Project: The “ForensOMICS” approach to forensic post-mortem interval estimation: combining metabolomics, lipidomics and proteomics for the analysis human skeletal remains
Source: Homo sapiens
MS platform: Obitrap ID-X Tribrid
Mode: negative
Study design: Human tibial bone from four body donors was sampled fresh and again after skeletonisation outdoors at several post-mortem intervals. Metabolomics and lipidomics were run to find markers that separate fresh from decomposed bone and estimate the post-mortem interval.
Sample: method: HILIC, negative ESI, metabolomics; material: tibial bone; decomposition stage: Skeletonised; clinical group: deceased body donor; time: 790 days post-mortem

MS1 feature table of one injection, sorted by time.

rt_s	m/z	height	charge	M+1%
524	426.846	2.4e4	-	-
524	777.551	2.4e4	-	-
525	689.588	1.1e5	1	32
525	439.281	1.0e5	-	-
525	877.550	6.6e4	-	-
525	721.409	6.2e4	-	-
525	751.407	5.8e4	-	-
525	789.474	5.1e4	-	-
525	886.460	5.0e4	1	84
525	752.409	4.9e4	-	-
525	739.622	3.8e4	-	-
525	488.891	3.3e4	-	-
525	909.677	3.2e4	-	-
525	721.491	3.2e4	-	-
525	697.407	3.0e4	-	-
525	520.390	2.7e4	-	-
525	608.320	2.7e4	-	-
525	501.145	2.6e4	-	-
525	774.804	2.6e4	-	-
525	833.451	2.5e4	-	-
526	565.518	1.2e5	1	43
526	920.597	6.0e4	-	-
526	822.610	5.7e4	-	-
526	705.576	4.8e4	-	-
526	395.264	3.4e4	-	-
526	462.878	3.1e4	-	-
526	780.823	4.5e4	-	-
526	630.808	3.3e4	-	-
526	525.429	3.2e4	-	-
526	724.870	3.1e4	-	-
526	468.894	2.8e4	-	-
527	611.522	3.9e4	-	-
527	738.531	3.1e4	-	-
527	701.585	3.2e4	-	-
527	785.648	3.0e4	-	-
528	614.526	1.2e5	1	33
528	641.545	4.4e4	-	-
529	725.604	8.2e4	1	45
529	732.588	3.9e4	-	-
529	870.631	2.8e4	-	-
529	760.572	2.7e4	-	-
529	673.391	6.7e4	-	-
529	680.543	5.9e4	1	69
529	742.617	3.6e4	-	-
529	710.363	3.4e4	-	-
529	921.597	2.7e4	-	-
529	720.568	2.5e4	-	-
530	872.679	8.5e4	1	58
530	733.551	8.1e4	1	40
530	646.853	4.4e4	-	-
530	894.649	3.3e4	-	-
530	700.411	3.2e4	-	-
530	358.859	2.8e4	-	-
530	642.834	2.7e4	-	-
531	672.568	1.2e5	1	46
531	1006.692	1.2e5	1	57
531	846.665	1.0e5	1	65
531	970.714	3.9e4	1	59
531	1074.678	3.2e4	1	74
531	799.592	2.5e4	-	-
531	583.882	2.5e4	-	-
531	774.484	1.2e5	-	-
531	1152.694	6.3e4	1	82
531	840.469	6.2e4	-	-
531	626.545	5.2e4	1	46
531	723.532	4.8e4	1	48
531	447.907	3.0e4	-	-
531	375.256	2.8e4	-	-
531	769.446	2.6e4	-	-
531	750.581	2.6e4	-	-
532	599.526	1.1e5	1	35
532	656.581	8.9e4	1	45
532	556.877	3.0e4	-	-
532	755.580	2.8e4	-	-
532	704.809	2.6e4	-	-
533	646.553	5.1e4	1	51
533	943.632	4.9e4	1	76
533	878.552	4.9e4	-	-
533	1146.679	2.4e4	-	-
533	980.676	8.9e4	1	63
534	1126.680	5.7e4	1	62
534	814.638	5.6e4	1	51
534	944.698	3.4e4	1	85
534	832.450	3.4e4	-	-
534	638.570	2.9e4	1	60
535	395.906	3.0e4	-	-
535	895.652	2.9e4	-	-
535	377.294	2.4e4	-	-
536	739.535	4.4e4	-	-
536	738.532	3.6e4	-	-
536	641.545	8.9e4	1	46
536	676.562	3.9e4	-	-
537	914.603	2.6e4	-	-
537	686.591	9.6e4	1	46
537	1191.590	5.7e4	1	80
537	511.174	5.4e4	1	39
537	858.574	4.4e4	-	-
537	1045.587	3.1e4	1	47
537	1187.578	3.0e4	-	-
537	688.562	2.9e4	-	-
537	654.563	2.7e4	1	54
537	726.474	2.6e4	-	-
537	710.584	2.6e4	-	-
537	1010.635	2.5e4	-	-
538	1129.620	1.0e5	1	65
538	983.616	8.9e4	1	60
538	1123.602	8.1e4	1	79
538	666.557	6.6e4	-	-
538	1051.603	6.3e4	1	63
538	700.605	5.4e4	1	44
538	972.657	5.1e4	-	-
538	874.662	4.5e4	1	65
538	536.197	4.2e4	-	-
538	1119.590	4.0e4	1	66
538	840.653	3.7e4	1	66
538	844.631	3.4e4	-	-
538	599.327	3.0e4	-	-
538	942.646	3.0e4	-	-
538	941.633	2.8e4	-	-
538	765.455	2.7e4	-	-
538	797.647	1.2e5	1	69
538	931.754	5.4e4	1	73
538	909.637	5.3e4	1	63
538	1197.608	4.3e4	1	63
538	829.633	3.7e4	1	54
538	931.615	3.5e4	1	73
538	693.575	2.9e4	-	-
538	706.596	2.8e4	-	-
539	612.554	9.3e4	1	39
539	1113.573	3.3e4	-	-
539	971.650	3.2e4	-	-
539	601.376	2.5e4	-	-
540	870.664	6.7e4	1	52
540	765.622	4.6e4	-	-
541	883.687	5.1e4	1	70
541	1171.592	3.2e4	1	65
541	733.551	1.2e5	1	43
541	771.630	1.2e5	1	51
541	889.614	1.1e5	1	50
541	1029.600	9.1e4	1	65
541	1103.605	7.3e4	1	42
541	1097.588	6.8e4	1	78
541	640.541	6.4e4	-	-
541	957.601	6.1e4	1	54
541	600.373	5.9e4	-	-
541	1165.575	4.6e4	1	59
541	838.614	3.8e4	-	-
541	883.619	3.2e4	-	-
541	397.087	2.5e4	-	-
541	758.466	2.5e4	-	-
541	760.571	2.5e4	-	-
542	667.560	4.3e4	1	51
542	1025.589	4.2e4	1	70
542	377.299	3.8e4	-	-
542	861.752	3.1e4	1	72
542	1093.574	3.0e4	-	-
543	770.623	6.6e4	-	-
544	845.649	4.1e4	-	-
544	946.643	2.4e4	-	-
544	905.599	2.6e4	-	-
545	684.612	7.5e4	1	54
545	732.588	5.5e4	-	-
545	747.603	3.2e4	-	-
545	525.429	2.8e4	-	-
545	811.493	2.6e4	-	-
545	742.618	8.5e4	-	-
546	529.460	1.1e5	1	39
546	771.669	7.1e4	1	45
546	501.145	2.7e4	-	-
546	489.285	2.5e4	-	-
547	992.721	5.8e4	1	55
547	951.748	2.5e4	-	-
548	445.219	2.5e4	-	-
548	356.922	2.4e4	-	-
548	698.795	2.4e4	-	-
548	785.649	4.9e4	1	42
548	636.822	3.3e4	-	-
548	655.505	2.9e4	-	-
548	594.835	2.8e4	-	-
550	1030.736	2.7e4	-	-
550	709.537	2.3e4	-	-
550	922.656	1.3e5	1	56
550	874.610	7.5e4	-	-
550	674.393	3.1e4	-	-
550	605.334	3.0e4	-	-
550	939.675	2.8e4	-	-
550	383.145	2.4e4	-	-
551	713.413	6.0e4	-	-
551	990.644	4.1e4	1	95
551	841.472	3.1e4	1	71
551	887.462	2.9e4	-	-
551	608.319	2.4e4	-	-
551	469.911	2.3e4	-	-
552	1036.747	1.0e5	1	58
552	534.282	3.1e4	-	-
552	1104.733	2.8e4	-	-
552	919.597	8.9e4	-	-
552	696.612	7.5e4	1	62
552	822.611	7.5e4	-	-
552	763.457	6.4e4	-	-
552	775.485	6.2e4	-	-
552	686.583	5.3e4	1	57
552	928.677	5.0e4	-	-
552	792.608	3.9e4	-	-
552	684.337	3.9e4	-	-
552	921.599	3.3e4	-	-
552	757.461	3.3e4	-	-
552	910.679	3.1e4	-	-
552	875.610	3.1e4	-	-
552	777.589	2.8e4	-	-
552	799.427	2.8e4	-	-
552	724.870	2.7e4	-	-
552	944.621	2.4e4	-	-
552	957.647	2.4e4	-	-
553	877.550	7.0e4	-	-
553	964.628	6.3e4	1	53
553	441.279	4.1e4	-	-
553	377.243	3.4e4	-	-
553	1072.709	3.3e4	1	74
553	886.611	3.0e4	-	-
553	670.596	2.9e4	-	-
553	406.305	2.9e4	-	-
553	790.476	2.8e4	-	-
553	757.545	2.7e4	-	-
553	1044.697	2.6e4	-	-
553	583.213	2.4e4	-	-
554	726.622	1.1e5	1	58
554	716.594	7.5e4	-	-
554	764.453	5.4e4	-	-
554	703.596	4.4e4	-	-
554	997.676	4.1e4	-	-
554	1032.618	3.4e4	-	-
554	772.374	3.0e4	-	-
554	859.578	2.9e4	-	-
554	883.597	2.6e4	-	-
554	799.593	2.3e4	-	-
555	901.658	5.8e4	1	50
555	734.583	3.4e4	-	-
555	698.506	3.3e4	-	-
555	992.639	2.7e4	-	-
556	977.760	4.5e4	-	-
556	622.576	3.0e4	-	-
556	725.606	3.0e4	-	-
556	463.894	2.8e4	-	-
556	895.653	2.6e4	-	-
556	717.597	1.1e5	1	43
556	672.491	4.5e4	-	-
556	814.584	4.4e4	1	81
556	712.607	3.1e4	1	65
557	768.594	1.3e5	1	64
557	677.582	7.2e4	1	48
557	654.601	6.6e4	1	27
557	674.490	5.7e4	1	40
557	771.611	3.9e4	1	70
557	739.620	2.9e4	-	-
557	702.579	2.4e4	-	-
558	729.612	7.3e4	1	55
558	978.762	3.9e4	-	-
558	592.564	3.2e4	-	-
558	704.548	3.1e4	1	57
558	714.622	6.7e4	1	50
558	724.523	6.3e4	1	40
558	644.593	5.1e4	-	-
558	748.560	3.1e4	-	-
558	750.556	2.7e4	-	-
558	784.610	2.7e4	-	-
559	820.559	3.1e4	-	-
559	662.822	2.9e4	-	-
560	1180.789	3.3e4	1	99
560	704.595	5.2e4	-	-
560	975.629	5.1e4	-	-
560	698.507	3.5e4	-	-
560	1111.602	3.2e4	-	-
560	842.564	2.8e4	-	-
560	971.617	2.7e4	-	-
560	692.851	2.5e4	-	-
561	981.646	1.0e5	1	65
561	700.506	4.8e4	-	-
561	1049.633	4.8e4	1	59
561	703.596	4.8e4	-	-
561	1117.620	3.7e4	-	-
561	903.632	3.5e4	-	-
561	794.547	3.0e4	1	59
561	618.580	2.9e4	-	-
561	699.510	2.5e4	-	-
561	835.646	3.6e4	-	-
561	1043.616	3.3e4	1	82
561	704.808	2.5e4	-	-
563	727.643	1.1e5	1	57
563	942.578	5.4e4	1	53
563	798.636	3.9e4	1	74
563	870.579	3.2e4	-	-
563	717.617	2.7e4	-	-
564	858.610	1.1e5	1	68
564	802.589	1.0e5	1	52
564	783.644	9.8e4	1	41
564	757.618	4.6e4	-	-
564	385.937	2.7e4	-	-
564	710.822	2.7e4	-	-
564	890.690	2.7e4	-	-
564	875.599	5.6e4	-	-
564	813.674	2.8e4	-	-
564	632.806	2.5e4	-	-
564	605.334	2.3e4	-	-
565	948.594	5.2e4	1	87
565	1010.562	2.6e4	-	-
565	875.688	6.0e4	1	61
565	848.809	3.2e4	-	-
565	642.834	2.8e4	-	-
565	628.871	2.8e4	-	-
565	477.341	2.6e4	-	-
565	1044.697	2.6e4	-	-
566	645.852	3.1e4	-	-
567	1044.753	4.2e4	-	-
567	698.795	3.6e4	-	-
567	574.847	3.3e4	-	-
567	879.553	3.0e4	-	-
567	830.670	3.0e4	-	-
567	946.650	2.7e4	-	-
567	827.509	2.6e4	-	-
567	685.339	2.4e4	-	-
567	662.823	2.4e4	-	-
568	500.849	3.8e4	-	-
568	714.840	3.1e4	-	-
568	752.409	2.9e4	-	-
568	531.458	2.9e4	-	-
568	524.038	6.7e4	-	-
568	530.885	6.4e4	-	-
568	572.430	3.5e4	-	-
568	594.835	3.5e4	-	-
568	426.846	2.7e4	-	-
568	432.863	2.6e4	-	-
568	580.864	2.6e4	-	-
568	911.677	2.5e4	-	-
569	619.564	3.2e4	-	-
569	789.474	3.0e4	-	-
569	767.575	2.4e4	-	-
569	463.894	2.4e4	-	-
569	919.597	6.6e4	-	-
569	684.337	3.4e4	-	-
569	730.611	3.3e4	-	-
569	709.361	2.8e4	-	-
569	473.253	2.5e4	-	-
570	1154.712	8.9e4	1	69
570	972.730	5.7e4	1	78
570	878.553	5.5e4	-	-
570	1148.695	4.6e4	1	65
570	740.636	3.8e4	-	-
570	770.794	3.4e4	-	-
570	824.542	2.8e4	-	-
570	502.857	2.7e4	-	-
570	864.665	2.7e4	-	-
570	942.679	2.7e4	-	-
571	874.696	9.1e4	-	-
571	657.576	7.0e4	1	51
571	824.608	6.1e4	-	-
571	704.617	5.7e4	1	45
571	778.614	5.4e4	1	54
571	1076.696	5.2e4	1	66
571	809.625	2.9e4	-	-
571	739.622	2.6e4	-	-
571	560.884	3.2e4	-	-
572	910.657	6.0e4	1	80
572	605.334	3.0e4	-	-
572	832.641	1.2e5	-	-
572	637.586	1.2e5	1	39
572	693.620	7.0e4	1	25
572	424.909	4.9e4	-	-
572	884.680	3.5e4	-	-
573	798.591	8.9e4	1	67
573	920.597	6.8e4	-	-
573	752.599	6.0e4	1	47
573	714.548	3.7e4	-	-
573	545.314	3.5e4	-	-
573	835.654	2.6e4	-	-
573	708.612	1.2e5	-	-
573	746.589	1.2e5	1	58
573	793.581	1.1e5	-	-
573	698.584	9.0e4	-	-
573	627.558	5.9e4	-	-
573	847.685	3.9e4	1	61
573	776.811	3.6e4	-	-
573	858.572	3.1e4	-	-
573	912.676	3.0e4	-	-
573	757.544	2.7e4	-	-
573	496.831	2.6e4	-	-
574	708.824	5.1e4	-	-
574	488.891	2.8e4	-	-
574	766.781	2.6e4	-	-
574	725.603	2.5e4	-	-
574	902.574	2.5e4	-	-
575	598.852	3.3e4	-	-
575	364.876	2.6e4	-	-
575	908.551	2.6e4	-	-
575	676.393	2.5e4	-	-
575	583.882	2.4e4	-	-
575	743.613	3.8e4	-	-
575	562.820	3.5e4	-	-
576	885.703	1.3e5	1	55
576	672.570	1.0e5	1	37
